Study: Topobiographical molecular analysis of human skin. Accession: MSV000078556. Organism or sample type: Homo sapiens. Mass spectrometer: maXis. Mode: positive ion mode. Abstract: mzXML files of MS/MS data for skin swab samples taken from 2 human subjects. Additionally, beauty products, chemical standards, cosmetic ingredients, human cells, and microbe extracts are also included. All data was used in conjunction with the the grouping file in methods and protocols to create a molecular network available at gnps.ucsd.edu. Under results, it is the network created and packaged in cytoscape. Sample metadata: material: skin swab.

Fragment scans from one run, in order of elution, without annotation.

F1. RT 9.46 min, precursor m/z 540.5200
**S (above 30% of base peak)** 211.133
**M (5-30%)** 133.099 212.134 193.125 175.110 504.481 105.069 213.139 250.252 522.486 540.525 113.058 254.244 505.427 121.101 176.116 525.448
**W (below 5%)** 538.431

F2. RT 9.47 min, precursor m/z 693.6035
**S (above 30% of base peak)** 173.153 115.111 231.196 117.091 685.522 685.023 691.559 687.491
**M (5-30%)** 269.720 175.132 233.174 174.154 686.026 283.264 255.235 687.987 116.117 297.279

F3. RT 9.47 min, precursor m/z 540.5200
**S (above 30% of base peak)** 211.133
**M (5-30%)** 193.123 212.139 522.479 282.278 105.067 538.546 538.444 133.101 99.044 504.470 523.488 250.253 147.111 213.141 194.125 181.119 95.054

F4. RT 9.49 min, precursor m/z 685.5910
**S (above 30% of base peak)** 231.196 173.154 401.225 269.720 682.506 115.109 309.281 683.498 327.758 298.738 301.212 272.202 347.279 115.076 683.539 405.325 676.491 385.803

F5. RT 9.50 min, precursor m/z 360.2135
**S (above 30% of base peak)** 163.076 105.033
**M (5-30%)** 164.079 106.037

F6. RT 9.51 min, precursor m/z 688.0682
**S (above 30% of base peak)** 685.017 685.518 686.021 173.153 686.525 231.195 269.719 115.112 289.233
**M (5-30%)** 233.173 298.741 272.199 117.090 357.279 327.761 255.230 349.268 385.806

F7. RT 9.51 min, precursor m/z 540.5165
**S (above 30% of base peak)** 211.133
**M (5-30%)** 193.125 133.100 195.137 212.134 121.100 282.282 213.143 337.103 175.109 537.529 525.451 537.411 115.111 209.116 99.041 494.484 533.404

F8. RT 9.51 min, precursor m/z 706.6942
**S (above 30% of base peak)** 365.136 366.140
**M (5-30%)** 704.503 173.154 255.229 283.263 703.993 704.608 347.284 289.238 703.514 284.268 135.115
**W (below 5%)** 705.001 233.173 115.111 367.142 256.234

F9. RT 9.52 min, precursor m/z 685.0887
**S (above 30% of base peak)** 173.154 231.195 327.760 117.091 269.719 115.111 233.173 298.739 270.222 356.782
**M (5-30%)** 243.177 299.240 301.218 289.237 175.132 347.278 272.193 159.140

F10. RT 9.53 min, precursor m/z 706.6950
**S (above 30% of base peak)** 365.135
**M (5-30%)** 283.263 704.497 366.136 173.153 703.996 255.234 367.139 227.199 115.113 231.196 284.267 705.012 280.187
**W (below 5%)** 228.197 309.283 281.184 175.137

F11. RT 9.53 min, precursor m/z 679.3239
**S (above 30% of base peak)** 365.135 337.104
**M (5-30%)** 366.140 338.109 173.151 676.509
**W (below 5%)** 379.255 283.266 117.092 269.719 677.568 677.498 115.111 367.147 307.260 291.213 349.266 105.069

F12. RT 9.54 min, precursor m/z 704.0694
**S (above 30% of base peak)** 365.134
**M (5-30%)** 283.260 699.984 366.140 227.198 700.993 700.490 309.275 255.231 701.506 702.518 311.290 284.264
**W (below 5%)** 281.252 173.154 702.189 115.113 163.073

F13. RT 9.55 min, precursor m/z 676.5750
**S (above 30% of base peak)** 365.134 337.103
**M (5-30%)** 366.139 173.153 117.091
**W (below 5%)** 283.262 338.106 175.131 673.495 307.262 233.175 674.979 674.473 231.194 379.213 289.229 349.251 123.113

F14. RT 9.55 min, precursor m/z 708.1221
**S (above 30% of base peak)** 365.134
**M (5-30%)** 366.138 706.474 706.616 704.498 283.263 255.230 704.997 367.144
**W (below 5%)** 227.200 173.153 703.988 705.492 228.199 256.230 284.268 705.602 705.993

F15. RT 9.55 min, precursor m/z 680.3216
**S (above 30% of base peak)** 365.135 337.105
**M (5-30%)** 366.138 338.106 678.502 173.154 298.741 367.143
**W (below 5%)** 269.717 677.564 115.112 175.136 231.193 339.111 308.257 405.315 233.174 327.760

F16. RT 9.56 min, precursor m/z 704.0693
**S (above 30% of base peak)** 365.135
**M (5-30%)** 700.492 699.986 366.137 283.262 701.540 702.524 227.202 700.991 309.273 255.227
**W (below 5%)** 115.110 695.480 163.075 173.158 699.530 702.191 343.146

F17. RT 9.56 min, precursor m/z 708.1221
**S (above 30% of base peak)** 365.135
**M (5-30%)** 366.138 706.472 283.262 704.497 706.618 704.996 705.496 367.139
**W (below 5%)** 173.152 703.992 227.200 284.264 115.111 705.991 253.213 255.230 699.036

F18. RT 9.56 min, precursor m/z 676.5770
**S (above 30% of base peak)** 365.135 337.103
**M (5-30%)** 173.154 366.140 338.106 283.263
**W (below 5%)** 231.195 115.113 281.242 175.132 673.496 674.500 674.534 674.588 673.993 157.124 247.205 289.236

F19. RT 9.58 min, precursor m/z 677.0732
**S (above 30% of base peak)** 365.136 337.104
**M (5-30%)** 366.138 309.278 338.107 173.153 307.264 289.237
**W (below 5%)** 115.111 675.506 231.192 283.263 367.142 233.173 175.135 291.215 673.506 674.160

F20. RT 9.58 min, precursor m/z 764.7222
**S (above 30% of base peak)** 283.262 762.677
**M (5-30%)** 284.265 307.266 761.557 323.298 285.266 121.098 291.213 117.094 365.133 698.480 729.618 747.598 335.262 698.974 235.157 175.135

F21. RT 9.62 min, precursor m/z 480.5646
**S (above 30% of base peak)** 435.366 141.112 298.310 256.262 283.023 121.101 177.104 209.114 475.753 293.177 226.090 238.182 253.142 273.192 283.163 358.812 450.797 111.081

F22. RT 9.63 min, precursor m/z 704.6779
**S (above 30% of base peak)** 365.134 366.142
**M (5-30%)** 231.195 701.496 701.548 309.278 173.153 309.705 702.491 101.094 696.485 311.282 689.543 702.544
**W (below 5%)** 99.083 281.244 241.925 251.118

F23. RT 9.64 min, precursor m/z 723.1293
**S (above 30% of base peak)** 283.262 720.630 173.155
**M (5-30%)** 117.092 719.630 309.277 721.320 337.101 721.530 720.017 115.110 369.256 381.114 587.457 714.542 175.131 720.872 327.757

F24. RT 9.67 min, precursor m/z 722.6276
**S (above 30% of base peak)** 283.265 720.626 173.153 719.627 307.261 381.107 714.544 284.266 115.111
**M (5-30%)** 720.551 720.535 716.518 715.029 429.289 720.751 714.037 718.527 720.211

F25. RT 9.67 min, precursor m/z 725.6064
**S (above 30% of base peak)** 723.052 722.553 723.557
**M (5-30%)** 724.054 115.111 231.194 233.173 173.154 174.155 714.543 721.864 117.089 381.111
**W (below 5%)** 715.537 371.242 175.137 587.465 714.039

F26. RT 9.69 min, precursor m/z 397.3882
**S (above 30% of base peak)** 129.070 145.100 338.106 91.055 139.142 197.128 121.101 133.103 158.966 319.189 395.371 105.073 115.052 146.815 333.168 379.240 394.410 395.235

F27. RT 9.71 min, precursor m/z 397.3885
**S (above 30% of base peak)** 395.364 382.401 161.098 299.160 171.120 201.163 169.061 189.118 247.239 107.970 109.101 121.101 309.250 122.103 275.283 117.065 227.167 277.213

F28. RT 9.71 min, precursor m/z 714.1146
**S (above 30% of base peak)** 269.718 231.194 475.297 193.158 363.174 711.049 173.153 696.446 299.240 221.154 712.008 347.275 710.540 289.257 309.280 625.471 307.263 330.233

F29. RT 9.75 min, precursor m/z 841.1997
**S (above 30% of base peak)** 839.135 838.636 839.641
**M (5-30%)** 173.154 115.110 175.135 227.200 241.220 839.568 233.177 231.194 298.746 121.070 291.224 309.191 837.614 335.757 269.249

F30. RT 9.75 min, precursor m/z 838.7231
**S (above 30% of base peak)** 173.153 117.091 115.112
**M (5-30%)** 289.233 227.199 233.180 269.245 175.132 231.194 310.280 836.631 241.217 295.190 835.704 270.259 774.627 836.681 835.598

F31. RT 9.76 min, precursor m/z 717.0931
**S (above 30% of base peak)** 714.541 714.038 173.154 231.195 715.038 283.262
**M (5-30%)** 715.539 298.738 356.782 174.159 233.175 175.132 327.760 115.112 301.216 269.716 117.089 272.195

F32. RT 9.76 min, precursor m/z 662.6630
**S (above 30% of base peak)** 283.263 227.201 281.248 255.233 660.572
**M (5-30%)** 256.232 660.532 309.275 269.244 657.180 645.572 659.512 660.635 241.199 253.212 305.204 310.209 311.287

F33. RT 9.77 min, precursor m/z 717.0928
**S (above 30% of base peak)** 714.038 714.540 173.152 231.193 115.111 715.536
**M (5-30%)** 715.043 283.262 117.090 289.240 175.132 269.718 174.158 270.220 301.215 233.173 185.131 327.757

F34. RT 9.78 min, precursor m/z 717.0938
**S (above 30% of base peak)** 714.538 714.038 173.153 715.038 715.546 231.195
**M (5-30%)** 115.112 283.261 233.174 272.192 117.091 232.199 289.237 175.133 269.718 298.738 241.197 284.269

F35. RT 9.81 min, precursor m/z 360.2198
**S (above 30% of base peak)** 163.075 105.033
**M (5-30%)** 164.077
**W (below 5%)** 106.038 100.121 158.965

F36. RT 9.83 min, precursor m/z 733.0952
**S (above 30% of base peak)** 729.015 269.253 255.229 730.020 731.535 281.245 173.154 231.196 729.492 730.554 443.261 530.304
**M (5-30%)** 189.173 319.199 174.967 227.194 297.275 310.279

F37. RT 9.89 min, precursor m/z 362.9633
**S (above 30% of base peak)** 163.074 164.079 105.033
**M (5-30%)** 158.965 243.106 237.928 135.991 226.967 192.875 258.846 155.106 285.820 300.877 107.037 275.999 298.049 141.114 239.076

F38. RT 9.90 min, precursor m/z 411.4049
**S (above 30% of base peak)** 205.122 370.717 98.070 109.102 147.084 149.122 211.111 281.250 239.128 275.273 297.072 119.085 143.085 327.933 344.931 118.981 161.091 191.180

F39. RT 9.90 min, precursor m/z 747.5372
**S (above 30% of base peak)** 337.106
**M (5-30%)** 338.110 367.985 472.360 106.078 257.144 252.147 255.228 306.087 708.081 340.173 269.719 395.370 269.261 323.248 592.800 309.184 309.275

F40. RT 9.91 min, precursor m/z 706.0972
**S (above 30% of base peak)** 365.135
**M (5-30%)** 366.139 115.113 618.780 102.070 385.790 597.136 177.112 203.190 299.906 406.301 695.671 141.109 254.149 228.206 347.272 681.412 231.195

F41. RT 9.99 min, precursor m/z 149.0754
**S (above 30% of base peak)** 105.034
**M (5-30%)** 130.966 135.051 131.931 106.037 138.046 131.040 130.000 107.047 112.958 132.005 95.089 113.960 128.952 105.953
